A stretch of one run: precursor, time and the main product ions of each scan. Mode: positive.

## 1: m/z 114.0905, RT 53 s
<mass_to_charge>114.0869 112.0913</mass_to_charge>
<RelativeIntensity>999 634</RelativeIntensity>

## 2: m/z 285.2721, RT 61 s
<mass_to_charge>243.2321 265.2388 283.1531 201.1802 135.1328 219.2054 174.0927 229.1696 275.2701 277.2649 257.3184 283.2489 237.2252 257.2450 244.2429 240.2279 258.2547 227.1973 283.0647 109.0918 239.9966</mass_to_charge>
<RelativeIntensity>999 403 403 394 386 368 359 359 359 350 342 342 324 315 307 298 254 245 219 166 88</RelativeIntensity>

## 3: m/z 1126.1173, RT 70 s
<mass_to_charge>205.0979 922.0128 188.0666 814.7886 869.3370 853.3380 943.9446 1056.3811 846.3812 650.6329 342.0981 910.7922 871.8386</mass_to_charge>
<RelativeIntensity>999 759 396 314 297 281 281 223 190 182 165 99 50</RelativeIntensity>

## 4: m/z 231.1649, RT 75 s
<mass_to_charge>229.2142 229.1514 188.9840 123.1178 138.0921 96.0916 89.0590 215.2016 92.9185 131.1099 95.0856 141.9308 213.1481 117.0894 103.0759 116.0751 175.1083 132.1009 228.9382 185.1701 203.1815 211.9960 211.0350 170.9613 162.1010 190.9591 204.9784</mass_to_charge>
<RelativeIntensity>999 898 707 651 640 561 528 528 505 505 483 471 471 449 438 404 393 382 382 359 348 314 281 168 146 146 135</RelativeIntensity>

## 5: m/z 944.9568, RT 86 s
<mass_to_charge>321.2158 606.9012 683.4105 868.6804 818.7936 809.0272 861.2931 517.1351 715.9862 623.6169 929.6419 511.0384 707.9459 278.8586 933.0980 603.4788 350.9604 479.0567 857.9377 930.8681 416.2703 697.4205</mass_to_charge>
<RelativeIntensity>999 952 929 859 720 697 697 674 674 627 558 534 534 464 441 418 372 372 372 255 139 139</RelativeIntensity>

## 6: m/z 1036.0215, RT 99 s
<mass_to_charge>944.0027 955.9984 866.4402 346.0297 821.5801 979.9808 558.9535 779.3231 692.2732 912.6309 940.7307 699.9662 738.7551 919.0637 944.9645 1034.1617 944.9836 783.0781 869.0551 943.9382 1034.5074</mass_to_charge>
<RelativeIntensity>999 371 355 347 322 297 289 289 272 272 272 264 264 256 231 223 182 173 157 140 124</RelativeIntensity>

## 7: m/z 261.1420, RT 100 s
<mass_to_charge>261.1454 117.0828 92.1277 245.0803 132.1017 130.0445 259.1129 140.9578 164.9232 220.9324 165.0178 157.0623</mass_to_charge>
<RelativeIntensity>999 388 380 365 336 306 298 291 261 142 67 45</RelativeIntensity>

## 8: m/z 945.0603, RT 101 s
<mass_to_charge>592.8908 943.2963 844.9282 941.4938 666.2038 819.8297 689.3019 319.9861 636.0085 534.3938 698.6083 619.8051 766.1280</mass_to_charge>
<RelativeIntensity>999 777 571 539 523 523 508 492 476 412 349 270 95</RelativeIntensity>

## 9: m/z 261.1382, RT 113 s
<mass_to_charge>132.1013 244.1214 130.0545 133.1071 198.1169 198.2188 205.0238 137.1067 244.0127 141.9899 159.0943 192.9968 200.1992 97.0852 123.0780 209.8972 218.9990 246.1283 199.9205 92.0723 130.0999</mass_to_charge>
<RelativeIntensity>999 596 540 370 370 362 362 346 346 330 314 314 314 306 298 266 250 234 218 185 97</RelativeIntensity>

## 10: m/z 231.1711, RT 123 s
<mass_to_charge>116.0729 229.1538 229.2176 111.0799 125.1378 190.9644 132.1007 154.9865 229.1169 96.0213 175.1213 185.1699 158.1818 183.1109 226.0710 209.1308 83.0953 117.0851 196.0782 208.9611 166.1703 127.9499 216.1015 223.1003 107.0848 93.8628 169.1236 103.0758 185.0806</mass_to_charge>
<RelativeIntensity>999 842 581 359 340 340 300 300 300 294 294 294 287 281 281 274 268 261 261 255 242 235 229 229 215 196 196 189 189</RelativeIntensity>

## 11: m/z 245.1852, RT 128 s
<mass_to_charge>245.1885 197.1237 221.8566 214.7579 215.1285 103.0759 172.0794 187.0952 224.9414 147.1110 243.0907 120.9477 164.0605 243.2335 213.1567 101.0611 108.9652 199.1840 240.1297 243.1431 180.1133 235.1196 218.1517 132.0985 195.0929 163.0754 169.8388</mass_to_charge>
<RelativeIntensity>999 226 222 214 214 210 206 206 186 182 178 170 170 162 150 146 146 121 121 121 117 109 105 101 85 44 32</RelativeIntensity>

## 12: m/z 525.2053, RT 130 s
<mass_to_charge>525.2101 450.9398 110.0681 439.1833 403.2015 249.8961 411.6580 522.2394 329.2450 359.1208 488.0330 113.9597 375.1791 117.0614 523.3002 283.1692 384.1255 327.2041 383.8759 319.1823 442.2670 253.9871 465.9955 388.6677 516.6780</mass_to_charge>
<RelativeIntensity>999 225 180 176 172 168 161 161 153 153 153 150 146 142 142 127 116 101 97 90 79 71 56 45 45</RelativeIntensity>

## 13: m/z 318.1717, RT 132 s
<mass_to_charge>271.1419 315.8660 146.0672 159.0617 227.1767 157.0325 205.0980 253.0806 316.2198 193.9076 316.1915 173.1253 185.1239 229.1579 285.0847 301.1461 199.1727 198.9481 99.8621 136.1297 314.2057 228.7694</mass_to_charge>
<RelativeIntensity>999 841 806 806 719 683 648 631 614 579 579 561 561 561 561 543 526 403 386 263 175 105</RelativeIntensity>

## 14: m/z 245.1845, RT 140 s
<mass_to_charge>245.1815 243.2320 132.0975 144.1013 229.2120 152.9539 187.1522 189.1588 197.0156 202.1866 228.0804 199.1789 223.0764 167.8550 173.0100 183.0337 183.1064 209.0933 133.1091 243.1307 93.8647 243.1770 243.0963 227.0596 148.9922 116.0706 220.1963 187.0842 200.1231 183.0607</mass_to_charge>
<RelativeIntensity>999 342 310 292 260 233 228 210 210 201 201 196 192 182 182 182 182 182 173 173 164 164 160 155 146 141 132 123 105 96</RelativeIntensity>

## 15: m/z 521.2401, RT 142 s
<mass_to_charge>413.2177 268.0992 477.4805 295.2141 298.9533 375.1941 202.0834 519.1913 268.1351 498.4893 512.9384 238.9559 502.2662 410.1929 438.0407 182.9692 462.6669 275.0789 367.0504 449.1448 518.2054 331.1289 213.1275 462.2047 518.2576 343.8820 344.1071 449.9340 226.0860</mass_to_charge>
<RelativeIntensity>999 742 742 728 699 614 599 599 585 585 585 557 557 542 542 528 528 514 471 457 428 414 400 400 385 300 271 271 243</RelativeIntensity>

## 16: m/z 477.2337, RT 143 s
<mass_to_charge>477.2268 464.9776 185.0779 417.1843 475.2190 353.1711 446.4286 203.0764 466.1887 197.0773 279.0878 321.2086 328.2345 360.9863 171.9959 459.2701 106.0472 238.1261 403.7250 439.9969 205.0923 366.9553 299.1807 360.3400 315.1202 448.0871 293.1150 369.2923 311.0105 458.1021</mass_to_charge>
<RelativeIntensity>999 503 394 335 335 328 328 314 314 306 299 299 292 292 284 284 277 262 262 255 226 226 219 219 211 139 117 117 102 44</RelativeIntensity>

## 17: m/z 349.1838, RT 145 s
<mass_to_charge>349.1858 185.0779 125.0599 316.6552 337.6911 346.6631 173.1226 203.0451 248.1433 281.8609 308.1214 243.2330 347.1673 199.1502 347.1376 237.1349 330.1771 197.1275 267.1615 185.1212 217.1444</mass_to_charge>
<RelativeIntensity>999 350 288 261 241 235 230 225 225 214 199 194 194 183 183 173 167 162 152 141 141</RelativeIntensity>

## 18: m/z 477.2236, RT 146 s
<mass_to_charge>428.1911 320.1712 470.2194 247.1223 291.0773 406.2241 138.0990 141.1019 150.0583 289.1924 227.1076 289.1213 229.1156 475.1567 253.1534 229.1548 376.1624 408.7190 111.9817 443.2507 475.2087 259.0489 199.1277 375.3060 383.0844 281.0929 394.6623 242.9009 369.1124 275.1912 369.1774 216.8952 271.1582 319.2317 263.1428 262.3202</mass_to_charge>
<RelativeIntensity>999 967 901 868 868 852 819 819 803 770 721 721 705 705 688 672 672 672 655 655 655 623 606 606 590 573 557 541 541 524 491 475 475 459 442 426</RelativeIntensity>

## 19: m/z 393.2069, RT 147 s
<mass_to_charge>393.2078 365.9418 201.1184 311.0842 391.1946 138.0920 239.1161 358.6531 268.0016 185.1646 254.1615 215.1343 345.1752 183.1039 391.2340 330.2532 363.2057 241.0744 249.1603 299.2117 356.9966 245.0679 197.1275 354.2304 267.1617 373.1808 375.1172</mass_to_charge>
<RelativeIntensity>999 214 207 203 196 185 185 175 157 153 153 150 150 143 143 136 136 128 128 128 128 121 114 114 111 103 100</RelativeIntensity>

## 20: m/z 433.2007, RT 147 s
<mass_to_charge>433.2036 397.8519 412.9833 427.1952 412.1667 216.9539 431.2485 298.2072 372.2471 286.1543 371.1765 284.1982 353.8222 426.2496 186.1300 320.1286 370.7011 160.1051 204.1016 256.1262 416.2498 416.2092 265.1420 376.9273 399.1471 93.0758 114.0553 243.1400 338.1450 429.9104 284.1277 415.2271 305.1799 367.1002 414.2341 113.0690</mass_to_charge>
<RelativeIntensity>999 264 244 235 231 227 223 219 219 203 195 187 187 187 179 175 171 166 166 166 166 158 150 146 146 142 138 138 138 138 134 130 118 114 110 81</RelativeIntensity>

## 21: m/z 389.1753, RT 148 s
<mass_to_charge>389.1779 350.3902 387.2642 386.1917 269.0943 345.2529 166.0996 383.8798 167.0336 187.1443 249.1603 364.1546 201.1157 371.2361 280.1729 328.1985 190.1293 241.0652 371.2626 129.0985 322.2368 311.1721 386.8922 257.1434 303.1563 100.9291 372.1819 283.0385 309.1846 171.1486 387.2094 308.1775 189.0277</mass_to_charge>
<RelativeIntensity>999 178 168 137 132 121 116 116 114 114 108 106 103 103 98 98 95 95 95 93 93 90 90 88 88 83 83 80 77 72 72 54 52</RelativeIntensity>

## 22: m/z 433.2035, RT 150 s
<mass_to_charge>433.2066 349.7757 375.2137 431.1825 396.1863 391.1042 419.8839 245.1178 408.6589 226.9459 302.1764 392.3372 143.1212 414.9920 428.2244 215.1372 283.1792 274.1194 430.2036 197.1052 136.0763 143.9868 268.1711 362.2013 270.1041 311.1475 384.1801 430.2614</mass_to_charge>
<RelativeIntensity>999 207 200 197 180 173 169 162 149 145 145 145 138 138 138 131 131 128 128 124 121 121 114 114 111 104 104 104</RelativeIntensity>

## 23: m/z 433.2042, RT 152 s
<mass_to_charge>433.2094 346.2003 110.0650 376.1550 415.7019 265.1032 271.0601 391.2184 187.0626 201.1241 431.3230 120.0912 256.1358 344.1185 411.8921 321.6903 428.0020 188.0711 186.0866 391.6948 430.2531 215.1443 261.1290 343.1076 327.2365 369.9965 106.0349 195.0401 216.1339 265.1508 352.2180 129.0985 215.1110</mass_to_charge>
<RelativeIntensity>999 205 171 168 168 162 159 159 157 157 157 151 151 151 151 148 148 145 140 140 140 137 137 137 134 134 128 128 128 125 125 122 122</RelativeIntensity>

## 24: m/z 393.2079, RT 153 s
<mass_to_charge>393.2092 213.1625 368.6768 285.0713 210.1194 155.1154 217.0771 227.2878 375.1983 202.7589 141.1611 149.0191 266.1574 391.1634 202.1246 249.1038 219.2171 263.1398 267.1650 313.6733 181.1753 283.1457 370.2147 298.7093 245.1303 265.1129 311.1615 302.1591 237.1167 251.1025 309.1461 228.0386 331.1726 391.3876 265.7777</mass_to_charge>
<RelativeIntensity>999 245 241 216 212 208 204 204 204 200 192 184 184 179 175 175 171 171 171 171 167 167 167 159 155 151 151 143 139 139 130 126 126 114 106</RelativeIntensity>

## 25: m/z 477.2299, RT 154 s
<mass_to_charge>477.2336 475.2140 475.2530 379.8237 253.0905 328.1988 214.1228 459.2792 173.0104 218.9434 460.2650 153.0576 388.1581 364.8580 134.9412 323.0057 428.2743 351.1249 416.1614 457.2469 475.1272 474.0346 467.0061 474.5591</mass_to_charge>
<RelativeIntensity>999 391 335 288 252 247 237 232 221 216 201 196 190 180 175 175 165 155 149 144 139 134 118 93</RelativeIntensity>

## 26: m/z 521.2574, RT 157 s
<mass_to_charge>521.2538 486.4509 505.6888 344.2253 477.2283 299.1461 480.4968 480.4512 519.2413 175.0106 498.4908 511.0289 512.5913 501.7311 212.8777 241.0773 429.1470 518.2886 449.2166 305.2388 307.1334 247.1379 429.2419 503.3730 219.0961 447.0299 293.1829 331.9660 390.1283 268.1122 505.1966</mass_to_charge>
<RelativeIntensity>999 216 180 165 155 152 152 143 143 140 134 134 134 128 125 125 125 125 116 110 107 104 100 100 97 97 91 91 91 85 85</RelativeIntensity>

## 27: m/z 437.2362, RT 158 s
<mass_to_charge>437.2368 378.2031 416.6920 379.6559 139.0877 194.1209 279.1473 434.2000 418.2536 294.1650 317.2184 343.2251 283.1587 435.2208 356.1655 316.1240 435.2789 355.1221 419.1862 196.1672 395.1604 435.1253 170.0461 180.9046 79.8704</mass_to_charge>
<RelativeIntensity>999 249 230 218 214 214 210 195 188 180 176 172 168 168 153 149 142 138 134 126 122 122 119 115 107</RelativeIntensity>

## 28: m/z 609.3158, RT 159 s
<mass_to_charge>602.0070 607.3122 606.4933 267.1483 546.9160 606.8071 564.0844 349.1836 242.1104 350.6765 592.3574 211.0693 607.6506 182.1005 316.1912 392.1040 275.7129 303.0831 477.2237 164.9384 255.0567 397.2045 181.0840 283.1352 462.6752 607.7439 508.1800 279.1041 383.2010 472.7688 390.1399 607.2190 549.2784 553.1335 269.1625</mass_to_charge>
<RelativeIntensity>999 896 867 764 749 749 720 705 691 676 676 661 661 646 646 632 617 573 573 529 529 529 515 515 515 515 500 485 485 485 455 441 426 426 411</RelativeIntensity>

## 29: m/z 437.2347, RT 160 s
<mass_to_charge>437.2348 404.2126 434.2249 120.0867 280.1659 402.9611 166.9665 405.2496 434.2747 220.0634 378.7259 318.1017 229.1185 239.0789 225.9841 388.7574 421.1772 424.4554 249.1537 392.2066 435.2043 347.1003 118.0582 277.1557 427.6803 188.0654 302.0446 175.1053</mass_to_charge>
<RelativeIntensity>999 257 225 211 208 190 183 183 169 165 165 162 155 155 148 144 137 137 130 130 130 127 123 123 123 120 120 116</RelativeIntensity>

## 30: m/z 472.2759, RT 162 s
<mass_to_charge>455.2451 315.8800 196.0976 470.0640 452.7797 467.2633 195.0260 327.2433 424.5211 438.2324 440.7484 343.3101 239.1528 450.5125 329.0135 339.0566 470.7546 230.0988 440.2429 456.2419 267.1485 142.0255 459.2710 284.7855 470.2366</mass_to_charge>
<RelativeIntensity>999 390 369 369 340 340 333 326 326 326 326 305 298 298 290 290 290 283 283 283 276 269 269 262 241</RelativeIntensity>

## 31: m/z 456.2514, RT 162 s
<mass_to_charge>241.0686 166.0908 203.9394 177.1207 456.2528 114.9369 386.0663 454.0168 289.1551 352.2589 367.2181 239.0943 392.8534 453.7689 401.6798 453.5296 155.0682 454.5305 318.1657 454.2856 110.0649 133.0873 213.1245 111.0422 195.0928 353.1821 263.1363 438.2491</mass_to_charge>
<RelativeIntensity>999 523 516 500 468 428 420 420 396 396 396 380 380 373 357 357 349 349 341 341 333 325 325 301 301 301 293 293</RelativeIntensity>

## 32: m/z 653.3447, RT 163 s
<mass_to_charge>565.0831 641.2852 505.2552 648.3253 264.1352 646.2847 594.0016 651.3340 225.0191 554.1459 337.1686 317.1976 310.1793 632.4202 651.7354 290.0665 541.2253 575.1721 609.3012 489.6920 637.9680 644.8586 314.1494 343.1667 477.1679 351.9716 633.3465 489.0932 482.5655 480.2641 645.0305 295.2007 643.1312 624.9396 483.2565 482.8322</mass_to_charge>
<RelativeIntensity>999 874 839 821 785 785 767 767 749 749 731 696 660 660 660 642 642 642 642 624 607 607 571 571 571 553 553 517 464 428 428 410 410 393 357 285</RelativeIntensity>

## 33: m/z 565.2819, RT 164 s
<mass_to_charge>565.2825 563.0365 358.2238 543.9886 515.2947 369.1051 506.2625 442.2084 562.6398 169.1729 341.8554 133.0818 257.1339 364.2209 480.7310 562.2717 405.1662 520.6624 244.1405 335.1434 343.0893 201.0762 303.1183 446.2271 256.0340 550.7451 563.3671 241.0776 351.1731 116.0751 197.0858 273.0627 563.2632 199.1223 522.3032 120.0825</mass_to_charge>
<RelativeIntensity>999 221 211 204 188 175 175 165 165 162 162 158 158 155 152 152 142 139 135 135 135 132 132 132 129 129 129 125 125 122 122 122 119 115 115 112</RelativeIntensity>

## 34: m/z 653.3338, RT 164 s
<mass_to_charge>653.3352 649.3293 187.1062 247.1194 311.2178 203.9652 207.1154 447.1146 649.9685 546.6843 593.8029 651.2809 639.3011 650.3237 625.2881 459.2404 435.0929 427.2037 611.7554 397.1894 440.1474 443.2093 382.2282 416.2744 562.0829 385.1756 650.2882 224.1005 532.2708 651.4866 544.0118 650.8466 332.8627 644.2423 348.1288 522.2577</mass_to_charge>
<RelativeIntensity>999 282 267 262 257 242 237 237 228 223 223 223 208 203 198 193 188 178 173 168 168 168 163 163 163 158 158 153 153 153 143 143 134 129 124 124</RelativeIntensity>

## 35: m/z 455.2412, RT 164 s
<mass_to_charge>455.2476 453.2123 239.0842 428.1957 440.9119 340.9949 136.0741 257.1115 262.1335 282.0751 229.1551 172.9265 174.1273 440.7030 211.1102 371.2035 378.2309 420.1819 239.1254 249.0913 353.7139 393.2130 337.0444 341.6862 452.9793 187.1116 372.2396 203.1134 277.1529 342.2235 452.2045 256.1678</mass_to_charge>
<RelativeIntensity>999 847 660 535 518 473 446 446 437 437 392 384 384 384 375 375 366 357 348 348 348 330 312 312 312 294 294 285 285 285 285 259</RelativeIntensity>

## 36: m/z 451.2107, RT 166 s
<mass_to_charge>451.2120 408.2243 359.0074 448.8845 372.1356 435.7487 449.2885 120.0802 221.0153 410.2899 449.2209 355.1974 102.0438 293.1149 393.2069 261.1578 412.2434 316.1667 448.7318 211.0406 284.0841 201.1551 247.1411 301.1254 315.1483 377.1931 404.8214 205.0951 279.1576 287.1349 309.6781 380.0016 303.1492</mass_to_charge>
<RelativeIntensity>999 500 492 453 423 407 392 377 377 369 369 361 346 346 338 323 315 307 307 292 284 277 277 277 277 261 261 254 254 254 254 254 230</RelativeIntensity>

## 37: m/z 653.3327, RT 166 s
<mass_to_charge>653.3304 434.2087 634.6089 582.6374 297.1084 171.0782 567.3087 569.1827 650.0542 609.1830 646.3298 650.6430 502.9491 542.7587 607.1608 650.8359 583.9064 241.0650 325.0760 379.9084 637.0530 274.1127 374.2503 220.8792 561.0825 563.2769 248.0744 323.8249 651.3082 257.0667 387.1661 605.1957 609.8267 537.1949 635.3663 329.1978</mass_to_charge>
<RelativeIntensity>999 362 313 302 291 269 269 269 269 247 247 247 241 241 241 236 225 220 209 198 198 192 192 187 176 176 170 159 159 154 143 143 143 137 137 132</RelativeIntensity>

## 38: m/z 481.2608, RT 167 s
<mass_to_charge>481.2583 479.2353 279.1699 424.9888 205.0950 281.0028 370.7738 470.8842 429.7534 413.7358 174.0667 267.1221 425.7318 479.2759 199.0800 421.9784 422.2197 467.2849 277.1281 404.2048 414.9025 427.7546 445.2181 110.0730 153.0253 475.2998 436.4676 479.1678 230.1652 364.2379 164.9155 241.0681 472.7735 204.1185</mass_to_charge>
<RelativeIntensity>999 123 113 96 92 90 89 79 77 75 72 72 71 71 68 68 68 68 67 67 67 67 67 66 66 66 64 64 63 63 61 61 61 60</RelativeIntensity>

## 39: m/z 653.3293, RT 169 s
<mass_to_charge>653.3338 644.7772 646.2892 650.9932 650.2977 650.6378 164.9207 651.5977 460.1147 130.1021 487.7644 535.9777 644.3326 532.3667 548.3790 593.5743 192.0330 503.6947 267.1550 649.6229 394.1999 651.5621 466.2615 483.1205 650.8054 651.1303 372.1010 650.7698 395.1963 351.0347 473.1891 647.6054 196.1032 651.5113 609.2762 464.3982</mass_to_charge>
<RelativeIntensity>999 415 374 333 321 304 298 275 263 257 245 240 240 234 234 234 228 228 222 222 216 216 199 199 199 193 187 187 181 175 175 175 169 169 164 158</RelativeIntensity>

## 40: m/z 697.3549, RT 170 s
<mass_to_charge>697.3611 489.7361 141.0690 355.3253 227.0989 443.3601 242.1821 689.2242 632.3102 515.1836 405.1621 479.2528 586.0490 694.8790 248.0965 157.1024 321.0910 325.1301 621.3328 651.7151 609.2964 693.3163 695.8184 415.1422 291.1285 639.3061 268.9932 695.2725 456.1789 565.2961 215.0672 577.2122 183.1498 545.5866 609.2031 172.8532</mass_to_charge>
<RelativeIntensity>999 189 180 168 164 164 161 161 158 152 146 143 143 133 124 121 121 121 121 121 118 118 115 112 105 105 102 102 99 96 93 93 84 81 78 74</RelativeIntensity>

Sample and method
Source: Homo sapiens
MS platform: maXis
Preparation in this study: Skin swabs extracted in 50% ethanol, analysed by LC-MS/MS on a Bruker maXis qTOF.
This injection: time: day 7; material: facial skin swab
Study: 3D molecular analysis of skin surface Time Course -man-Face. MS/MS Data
